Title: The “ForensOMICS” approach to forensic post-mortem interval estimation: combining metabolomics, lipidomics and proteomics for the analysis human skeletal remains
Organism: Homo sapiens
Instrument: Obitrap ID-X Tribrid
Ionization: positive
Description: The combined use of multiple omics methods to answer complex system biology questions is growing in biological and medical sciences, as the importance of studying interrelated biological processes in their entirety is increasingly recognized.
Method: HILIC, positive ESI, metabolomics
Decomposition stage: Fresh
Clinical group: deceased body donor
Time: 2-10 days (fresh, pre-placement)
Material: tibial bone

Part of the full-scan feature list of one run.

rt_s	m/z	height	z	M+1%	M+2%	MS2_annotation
103	660.482	4.5e5	-	-	-
103	633.464	4.4e5	1	64	-
103	734.017	4.4e5	-	-	-
103	133.101	4.3e5	-	-	-
103	155.046	4.3e5	-	-	-
103	209.153	4.2e5	-	-	-	C13H21O2+
103	688.419	4.2e5	-	-	-
103	385.293	4.2e5	-	-	-
103	244.190	4.2e5	-	-	-
104	640.533	8.8e6	1	40	8
104	684.560	8.6e6	1	40	9
104	596.507	7.9e6	1	40	9
104	568.476	5.7e6	1	31	7
104	394.352	2.9e6	1	25	-
104	438.378	2.8e6	1	22	-
104	377.326	1.8e6	-	-	-
104	496.419	1.3e6	1	28	-
104	173.460	1.1e6	-	-	-
104	529.406	1.1e6	1	19	-
104	557.437	1.1e6	1	20	-
104	645.489	1.0e6	1	22	-
104	725.517	9.9e5	2	111	-
104	513.411	8.8e5	1	27	-
104	600.429	8.0e5	2	47	-
104	724.510	7.9e5	2	65	-
104	601.463	7.7e5	-	-	-
104	380.337	7.5e5	-	-	-
104	644.455	7.4e5	2	90	-
104	399.307	7.3e5	-	-	-
104	769.543	7.2e5	2	86	-
104	443.333	6.8e5	-	-	-
104	776.470	5.7e5	-	-	-
104	575.464	5.2e5	1	42	-
104	666.469	5.1e5	2	124	-
104	962.694	5.1e5	-	-	-
104	791.556	5.0e5	-	-	-
104	336.310	4.8e5	-	-	-
104	727.534	4.8e5	-	-	-
104	427.339	4.7e5	-	-	-
104	746.523	4.7e5	2	75	-
104	580.513	4.7e5	-	-	-
104	536.487	4.5e5	-	-	-
104	830.616	4.3e5	-	-	-
104	413.323	4.3e5	-	-	-
106	283.262	1.3e6	1	20	-
106	363.310	5.7e5	-	-	-
106	265.252	4.4e5	-	-	-
106	328.320	5.7e5	1	21	-
107	816.638	1.6e7	1	44	12
107	772.612	1.3e7	1	49	12
107	728.586	9.7e6	1	43	12
107	700.555	7.5e6	1	43	9
107	656.529	6.2e6	1	38	8
107	612.502	4.2e6	1	37	7
107	526.430	3.9e6	1	33	7
107	482.404	3.5e6	1	28	5
107	279.231	1.6e6	-	-	-
107	424.363	1.5e6	-	-	-
107	644.507	1.2e6	1	41	-
107	642.492	1.2e6	1	50	-
107	540.445	8.5e5	1	29	-
107	584.471	8.0e5	1	42	-
107	513.418	7.5e5	-	-	-
107	628.498	7.2e5	1	29	-
107	908.549	4.8e5	1	63	-
107	300.289	4.8e5	-	-	-
107	291.252	4.1e5	-	-	-
107	860.664	1.6e7	1	47	14
107	744.581	7.9e6	1	46	13
107	570.456	3.5e6	1	29	8
107	468.388	1.8e6	1	32	-
107	305.149	6.9e5	-	-	-
107	303.231	4.4e5	-	-	-
108	249.205	5.7e5	-	-	-
108	672.524	4.9e5	-	-	-
109	948.717	1.7e7	1	52	17
109	904.690	1.7e7	1	49	17
109	832.633	1.1e7	1	47	13
109	788.607	9.1e6	1	45	11
109	658.508	2.4e6	1	31	-
109	556.440	2.3e6	1	27	-
109	512.414	2.3e6	-	-	-
109	330.263	1.8e6	1	18	-	C18H36NO4+
109	297.241	8.2e5	1	24	-
109	335.219	7.5e5	1	28	-
109	296.229	6.1e5	-	-	-
109	716.435	5.6e5	-	-	-
109	716.550	4.5e5	-	-	-
109	672.409	4.3e5	1	43	-
109	505.389	2.5e7	2	56	-
109	992.743	1.5e7	1	53	18
109	876.659	1.2e7	1	50	16
109	483.375	1.1e7	2	47	-
109	920.685	9.6e6	1	46	15
109	964.711	6.4e6	1	51	18
109	614.482	3.5e6	1	33	-
109	600.466	2.2e6	1	32	-
109	702.534	1.7e6	1	38	-
109	496.875	1.2e6	2	47	-
109	644.493	1.1e6	1	43	-
109	804.487	9.8e5	1	56	-
109	358.240	9.7e5	1	22	-
109	518.888	9.4e5	2	47	-
109	760.461	8.4e5	1	43	-
109	848.513	8.3e5	1	59	-
109	688.519	7.7e5	-	-	-
109	474.862	7.0e5	2	66	-
109	453.416	5.3e5	-	-	-
109	327.231	4.3e5	-	-	-
110	527.401	3.1e7	2	63	-
110	395.363	2.8e6	1	24	-
110	892.538	5.5e5	1	65	-
110	293.210	5.0e5	-	-	-	C18H29O3+
110	549.414	3.8e7	2	57	-
110	491.373	1.4e7	2	53	-
110	469.360	6.1e6	2	47	-
110	746.560	9.7e5	1	31	-
110	482.860	6.5e5	-	-	-
110	584.926	4.7e5	-	-	-
111	540.901	6.6e5	2	51	-
111	504.873	5.5e5	-	-	-
111	460.847	5.0e5	2	49	-
111	562.914	5.0e5	2	83	-
111	615.453	4.9e7	2	69	-
111	593.440	4.9e7	2	66	-
111	571.427	4.4e7	2	63	-
111	557.411	2.2e7	2	60	-
111	535.399	2.2e7	2	65	-
111	513.386	1.7e7	2	59	-
111	228.195	1.2e6	-	-	-
111	521.325	5.2e5	2	43	-
111	732.545	5.0e5	-	-	-
111	790.585	5.0e5	-	-	-
111	301.215	5.0e5	-	-	-
111	499.313	4.2e5	2	60	-
111	612.372	4.1e5	-	-	-
111	499.371	4.1e5	2	58	-
112	637.466	4.5e7	2	68	-
112	579.424	1.9e7	2	68	-
112	344.225	2.6e6	1	19	-
112	330.209	2.2e6	1	19	-
113	656.399	8.6e5	1	45	-
113	606.940	8.5e5	-	-	-
113	526.885	6.6e5	-	-	-
113	642.384	6.4e5	-	-	-
113	628.952	6.3e5	2	74	-
113	700.424	4.5e5	-	-	-
113	173.462	1.9e6	-	-	-
113	190.125	5.1e5	-	-	-
113	548.899	4.2e5	-	-	-
114	636.954	5.0e5	-	-	-
114	744.450	4.9e5	-	-	-
114	672.979	4.9e5	-	-	-
114	521.383	4.4e5	-	-	-
114	614.937	4.3e5	-	-	-
115	703.505	5.5e7	2	77	-
115	681.492	5.3e7	2	74	-
115	725.518	5.2e7	2	81	-
115	659.479	4.7e7	2	81	-
115	747.531	4.3e7	2	80	-
115	645.463	3.4e7	2	68	-
115	667.477	3.1e7	2	74	-
115	623.450	3.1e7	2	67	-
115	601.437	2.7e7	2	64	-
115	313.236	3.3e6	1	19	-	C18H33O4+
115	832.503	6.7e5	1	42	-
115	587.421	6.5e5	2	76	-
115	609.435	6.1e5	2	78	-
115	565.408	5.7e5	2	66	-
115	543.396	5.5e5	2	60	-
115	311.221	5.0e5	-	-	-
115	565.351	4.2e5	2	86	-
115	689.490	2.6e7	2	75	-
115	519.040	1.6e6	3	87	-
115	316.193	1.1e6	-	-	-
115	650.965	5.5e5	-	-	-
115	788.476	4.9e5	-	-	-
115	309.205	4.8e5	-	-	-
115	609.376	4.3e5	-	-	-
115	772.051	4.2e5	-	-	-
116	510.032	7.0e5	-	-	-
116	694.992	5.5e5	2	56	-
116	675.976	4.6e5	-	-	-
117	528.040	6.0e5	3	65	-
117	769.544	3.7e7	2	83	-
117	791.557	2.9e7	2	88	-
117	711.503	2.6e7	2	81	-
117	733.516	2.3e7	2	85	-
117	755.529	1.9e7	2	84	-
117	814.072	1.8e7	2	51	-
117	533.716	8.4e6	3	73	-
117	173.459	1.6e6	-	-	-
117	340.284	9.1e5	-	-	-
117	757.534	8.3e5	-	-	-
117	653.461	7.6e5	2	69	-
117	631.448	7.5e5	-	-	-
117	719.501	5.7e5	2	55	-
117	876.528	5.0e5	-	-	-
118	548.392	1.3e7	3	76	-
118	513.321	5.3e5	-	-	-
118	535.334	5.1e5	-	-	-
118	557.389	4.9e5	-	-	-
118	572.066	4.8e5	3	54	-
118	658.966	4.5e5	-	-	-
118	539.048	6.2e6	3	72	-
118	823.072	1.1e6	-	-	-
118	675.474	5.1e5	-	-	-
118	491.308	4.9e5	2	58	-
118	697.487	4.2e5	2	135	-
119	813.570	2.0e7	-	-	-
119	835.583	1.3e7	2	87	-
119	777.542	1.2e7	2	82	-
119	563.067	1.0e7	3	97	-
119	799.555	9.2e6	2	78	-
119	577.742	8.9e6	3	98	-
119	857.596	8.4e6	2	95	-
119	524.373	3.8e6	3	79	-
119	757.033	2.3e6	-	-	-
119	881.114	1.3e6	-	-	-
119	903.127	1.1e6	-	-	-
119	338.268	9.0e5	-	-	-
119	509.697	7.2e5	-	-	-
120	251.184	1.1e6	1	13	-
121	553.723	5.2e6	3	99	-
121	226.179	2.1e6	1	15	-
121	312.252	9.6e5	1	16	-
121	244.190	6.8e5	1	17	-
121	592.418	8.3e6	3	98	-
121	821.568	7.9e6	2	85	-
121	879.609	7.8e6	2	87	-
121	607.093	7.4e6	3	96	-
121	621.768	6.2e6	3	98	-
121	901.623	5.7e6	2	112	-
121	843.581	5.7e6	2	105	-
121	568.398	5.5e6	3	94	-
121	923.636	4.8e6	2	99	-
121	583.074	4.5e6	3	97	-
121	636.778	4.4e6	3	73	-
121	865.594	4.0e6	2	117	-
121	597.749	3.9e6	1	26	-
121	363.219	3.4e6	1	18	5
121	945.649	3.1e6	2	112	-
121	888.109	3.0e6	-	-	-
121	598.418	1.9e6	-	-	-
121	888.610	1.6e6	1	15	-
121	584.077	8.3e5	-	-	-
121	327.380	7.6e5	-	-	-
123	636.444	3.8e6	1	24	-
123	598.084	3.6e6	-	-	-
123	326.377	2.6e6	-	-	-
123	583.743	2.4e6	-	-	-
123	377.230	5.4e5	-	-	-
123	354.263	4.5e5	-	-	-
123	637.781	4.1e5	-	-	-
124	651.119	3.4e6	3	119	-
124	612.425	3.1e6	3	116	-
124	887.607	3.1e6	-	-	-
124	665.795	3.0e6	3	124	-
124	967.662	2.1e6	2	113	-
124	909.620	2.1e6	2	109	-
124	889.112	6.0e5	-	-	-
125	340.284	1.3e7	1	23	2
125	627.100	3.7e6	3	88	-
125	641.775	2.9e6	3	89	-
125	680.470	2.8e6	3	115	-
125	695.145	2.0e6	3	92	-
125	931.633	1.9e6	2	103	-
125	989.675	1.9e6	2	96	-
125	656.451	1.7e6	3	105	-
125	953.646	1.6e6	2	102	-
125	380.277	1.4e6	1	25	-
125	613.428	8.5e5	-	-	-
125	975.660	7.7e5	2	131	-
125	212.164	6.5e5	-	-	-	C12H22NO2+
125	403.352	5.8e5	-	-	-
125	237.169	4.8e5	-	-	-
125	416.348	4.6e5	-	-	-
125	358.294	3.5e6	1	23	-	C20H40NO4+
125	715.581	5.5e5	1	40	-	C40H79N2O8+
126	709.821	1.2e6	3	107	-
126	336.252	1.2e6	1	22	-
126	338.268	9.7e5	1	30	-
126	997.673	5.6e5	2	121	-
127	671.126	1.3e6	3	118	-
127	685.801	1.1e6	3	104	-
127	724.496	1.0e6	3	114	-
127	700.477	8.7e5	3	117	-
127	739.171	6.7e5	3	128	-
127	715.152	6.4e5	3	96	-
127	729.828	4.5e5	3	85	-
127	312.252	4.5e5	-	-	-
128	295.226	4.8e5	1	22	-	C18H31O3+
129	348.274	1.2e6	1	19	-
129	353.229	6.7e5	1	18	-
129	335.221	5.2e5	-	-	-	C20H31O4+
129	411.321	9.4e5	1	29	-	C23H43N2O4+
129	209.138	6.9e5	-	-	-
129	393.224	6.7e5	1	28	-
129	363.202	4.5e5	1	15	-
131	332.330	7.1e5	1	25	-
131	409.305	1.5e6	1	24	-	C23H41N2O4+
131	126.054	6.5e5	-	-	-	C6H8NO2+
132	304.299	2.3e6	1	22	-
132	298.346	5.6e5	1	19	-
132	431.287	4.1e5	-	-	-
132	242.283	1.1e6	1	18	-	C16H36N+
134	383.290	1.5e6	1	25	-	C21H39N2O4+
134	256.299	5.1e5	1	14	-
134	405.272	4.2e5	1	32	-
137	637.466	1.6e6	-	-	-
137	134.063	9.5e5	1	6	-	C5H12NOS+
137	258.278	5.5e5	1	15	-
137	258.111	5.2e5	1	15	-
137	549.916	5.0e5	-	-	-
137	623.952	4.9e5	1	18	-
138	440.347	6.3e5	1	24	-
139	264.231	6.8e5	1	21	-	C17H30NO+
141	438.332	1.2e6	1	24	-
141	230.247	1.0e6	1	18	-
141	200.237	9.1e5	1	11	-
141	214.252	6.2e5	1	13	-
142	549.414	8.1e5	-	-	-
143	412.316	8.8e5	1	23	-
144	308.221	8.6e5	1	22	-	C18H30NO3+
145	344.258	6.2e5	1	25	-
147	429.331	1.5e6	1	24	-	C23H45N2O5+
147	126.054	6.4e5	-	-	-	C6H8NO2+
148	385.378	5.8e5	1	33	-
148	451.313	5.2e5	1	26	-	C23H44N2NaO5+
150	407.290	9.0e5	1	18	-	C23H39N2O4+
152	286.139	5.1e5	1	11	-	C12H20N3O5+
153	458.358	7.6e5	1	27	-	C24H48N3O5+
153	144.982	5.5e5	-	-	-
153	126.054	5.0e5	-	-	-	C6H8NO2+
154	335.170	1.2e6	1	14	-	C16H23N4O4+
155	272.257	1.1e6	-	-	-
156	432.279	1.2e7	1	21	3	C18H42NO10+
156	388.254	1.2e7	1	19	3	C16H38NO9+
156	476.305	1.0e7	1	21	4
156	344.227	9.9e6	1	16	2
156	283.174	8.2e6	1	12	2
156	520.331	8.1e6	1	24	4
156	300.201	4.9e6	1	14	1	C12H26O7 [M+NH4]+
156	564.357	4.9e6	1	29	5
156	327.200	4.2e6	1	13	-
156	608.383	3.5e6	1	32	6
156	652.409	2.1e6	1	29	6
156	130.159	1.6e6	-	-	-
156	371.227	1.6e6	1	17	-
156	305.156	1.5e6	1	11	-
156	160.169	1.4e6	1	9	-	C9H22NO+
156	349.182	1.3e6	1	14	-
156	393.209	1.3e6	1	19	-
156	261.130	1.2e6	-	-	-
156	437.235	1.2e6	1	17	-
156	530.182	1.1e6	1	22	60
156	594.144	9.3e5	1	23	63
156	284.206	7.4e5	-	-	-
156	481.260	7.2e5	1	36	-
156	371.363	7.2e5	1	24	-
156	415.253	6.3e5	-	-	-
156	139.135	6.0e5	-	-	-
156	408.168	5.6e5	-	-	-
156	308.221	5.6e5	1	23	-	C18H30NO3+
156	792.059	5.1e5	-	-	-
156	328.232	4.6e5	-	-	-
156	508.324	4.3e5	-	-	-
157	195.122	3.0e7	1	9	-
157	239.148	1.5e7	1	10	2	C10H23O6+
157	217.104	4.1e6	1	9	-
157	133.085	2.5e6	1	6	-	C6H13O3+
157	240.180	1.5e6	1	14	-
157	177.112	1.3e6	1	7	-	C8H17O4+
157	696.436	1.2e6	-	-	-
157	668.419	9.7e5	1	34	-	C32H62NO13+
157	256.175	7.7e5	-	-	-	C10H22O6 [M+NH4]+
157	740.462	4.5e5	-	-	-
158	146.060	4.5e5	-	-	-
159	130.159	5.8e6	1	9	-
159	401.261	5.3e5	2	43	-
160	423.274	7.4e5	2	42	-
160	245.069	4.7e5	1	10	-	C8H13N4O3S+
160	188.200	3.6e7	1	12	1	C11H26NO+
160	489.313	1.1e6	2	48	-
160	467.300	1.0e6	2	51	-
160	445.287	9.1e5	2	52	-
160	648.378	6.2e5	1	26	8	C28H58NO15+
160	429.343	6.0e5	-	-	-
160	604.352	4.9e5	1	36	-	C26H54NO14+
160	692.404	4.4e5	1	32	12
160	560.326	4.3e5	1	28	-	C24H50NO13+
161	264.131	4.2e5	-	-	-
161	151.096	2.0e6	1	7	-
161	126.054	5.9e5	-	-	-	C6H8NO2+
162	173.078	2.2e6	1	7	-
163	511.326	8.6e5	2	49	-
163	577.365	1.7e6	2	56	-
163	555.352	1.4e6	2	59	-
163	533.339	1.2e6	2	51	-
165	643.404	3.7e6	2	62	-
